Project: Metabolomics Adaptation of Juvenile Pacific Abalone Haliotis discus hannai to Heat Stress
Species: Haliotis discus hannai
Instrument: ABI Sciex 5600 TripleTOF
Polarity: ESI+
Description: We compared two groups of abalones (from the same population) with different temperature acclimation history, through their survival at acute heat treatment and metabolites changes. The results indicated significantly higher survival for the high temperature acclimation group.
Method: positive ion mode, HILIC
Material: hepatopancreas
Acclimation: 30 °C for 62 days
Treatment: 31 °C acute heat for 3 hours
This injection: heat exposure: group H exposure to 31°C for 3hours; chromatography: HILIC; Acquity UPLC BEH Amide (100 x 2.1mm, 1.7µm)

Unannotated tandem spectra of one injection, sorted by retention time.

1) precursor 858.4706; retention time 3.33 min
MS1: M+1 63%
BEGIN PEAKS
634.331|100
800.442|54
181.123|33
202.074|22
608.321|22
616.301|22
251.146|11
452.186|11
556.299|11
568.271|11
574.290|11
592.311|11
599.391|11
717.438|11
738.438|11
798.146|11
798.253|11
798.408|11
841.361|11
133.106|9
696.144|9
706.930|9
END PEAKS

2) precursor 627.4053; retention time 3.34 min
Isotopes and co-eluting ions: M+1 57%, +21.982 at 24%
BEGIN PEAKS
330.207|100
627.413|78
401.238|47
463.322|47
211.157|31
445.209|31
508.346|31
215.129|16
228.165|16
342.018|16
359.016|16
430.093|16
567.116|16
133.095|13
263.143|13
433.147|13
436.531|13
437.289|13
446.158|13
448.224|13
451.048|13
458.929|13
END PEAKS

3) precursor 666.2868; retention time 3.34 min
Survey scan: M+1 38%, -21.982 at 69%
BEGIN PEAKS
666.283|100
330.199|13
183.150|9
622.180|9
627.403|9
211.140|4
286.061|4
296.099|4
361.264|4
363.280|4
627.156|4
630.264|4
161.099|4
526.373|4
534.265|4
540.324|4
541.452|4
542.194|4
542.973|4
546.029|4
546.762|4
547.143|4
END PEAKS

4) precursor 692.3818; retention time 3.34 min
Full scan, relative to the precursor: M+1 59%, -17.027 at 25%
BEGIN PEAKS
666.283|100
351.246|75
259.209|50
389.309|50
163.112|25
220.037|25
241.183|25
333.255|25
362.263|25
495.286|25
656.317|25
674.298|25
692.386|25
104.949|21
133.106|21
135.091|21
145.052|21
149.132|21
161.135|21
162.878|21
185.135|21
500.840|21
END PEAKS

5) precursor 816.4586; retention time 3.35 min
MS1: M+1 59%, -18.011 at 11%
BEGIN PEAKS
181.125|100
675.404|40
798.420|40
163.105|20
615.388|20
692.278|20
692.397|20
123.079|17
155.111|17
200.053|17
202.070|17
221.152|17
263.165|17
290.161|17
295.205|17
333.181|17
362.156|17
371.192|17
377.145|17
381.250|17
389.292|17
454.197|17
END PEAKS

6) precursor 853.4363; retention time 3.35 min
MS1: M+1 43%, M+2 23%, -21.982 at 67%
BEGIN PEAKS
853.425|100
816.452|20
793.310|10
181.125|5
458.194|5
816.255|5
821.451|5
835.315|5
218.134|4
415.098|4
446.319|4
461.228|4
466.225|4
501.302|4
542.178|4
543.281|4
554.081|4
559.382|4
568.168|4
589.241|4
612.126|4
666.055|4
END PEAKS

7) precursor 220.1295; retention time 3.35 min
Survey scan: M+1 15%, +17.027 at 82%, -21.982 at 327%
BEGIN PEAKS
138.082|100
98.979|12
85.053|8
96.059|8
71.065|5
99.981|5
114.039|5
43.034|3
57.037|3
83.062|3
110.048|3
128.070|3
160.118|3
54.038|2
55.987|2
68.029|2
76.928|2
84.000|2
112.009|2
129.106|2
130.088|2
136.117|2
END PEAKS

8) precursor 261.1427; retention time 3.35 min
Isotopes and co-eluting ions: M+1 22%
BEGIN PEAKS
171.155|100
98.975|99
170.157|75
199.154|69
46.068|56
198.152|30
99.979|28
88.117|17
129.076|13
138.082|13
141.040|13
71.090|8
83.001|8
86.100|8
101.084|8
110.063|8
111.003|8
114.094|8
127.035|8
43.059|4
54.987|4
74.099|4
END PEAKS

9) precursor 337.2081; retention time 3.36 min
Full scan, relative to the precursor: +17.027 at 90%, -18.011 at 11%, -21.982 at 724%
BEGIN PEAKS
337.209|100
59.066|44
122.061|18
136.068|18
182.081|18
42.036|9
97.069|9
111.056|9
154.096|9
158.999|9
170.157|9
209.158|9
279.090|9
301.120|9
319.157|9
125.059|8
126.060|8
180.109|8
197.120|8
198.152|8
205.049|8
207.034|8
END PEAKS

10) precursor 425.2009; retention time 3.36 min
BEGIN PEAKS
425.202|100
407.188|18
145.099|12
281.127|12
337.209|12
89.061|6
95.089|6
107.083|6
113.021|6
121.105|6
133.086|6
144.079|6
171.117|6
177.117|6
192.063|6
236.233|6
365.128|6
228.159|5
237.161|5
237.938|5
239.145|5
240.159|5
END PEAKS

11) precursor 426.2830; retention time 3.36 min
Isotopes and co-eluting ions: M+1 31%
BEGIN PEAKS
85.035|100
101.064|100
107.089|100
119.092|100
131.089|100
133.101|100
198.152|100
205.158|100
408.201|100
60.084|50
70.069|50
79.054|50
83.086|50
84.082|50
93.072|50
95.056|50
96.087|50
97.064|50
105.073|50
147.093|50
169.077|50
187.120|50
END PEAKS

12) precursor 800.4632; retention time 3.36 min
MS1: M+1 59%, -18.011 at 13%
BEGIN PEAKS
181.125|100
800.470|39
210.147|7
198.150|4
202.064|4
211.157|4
442.275|4
95.055|2
125.063|2
163.122|2
170.153|2
221.154|2
391.250|2
424.302|2
581.391|2
599.370|2
600.417|2
618.323|2
740.184|2
756.448|2
782.395|2
582.401|2
END PEAKS
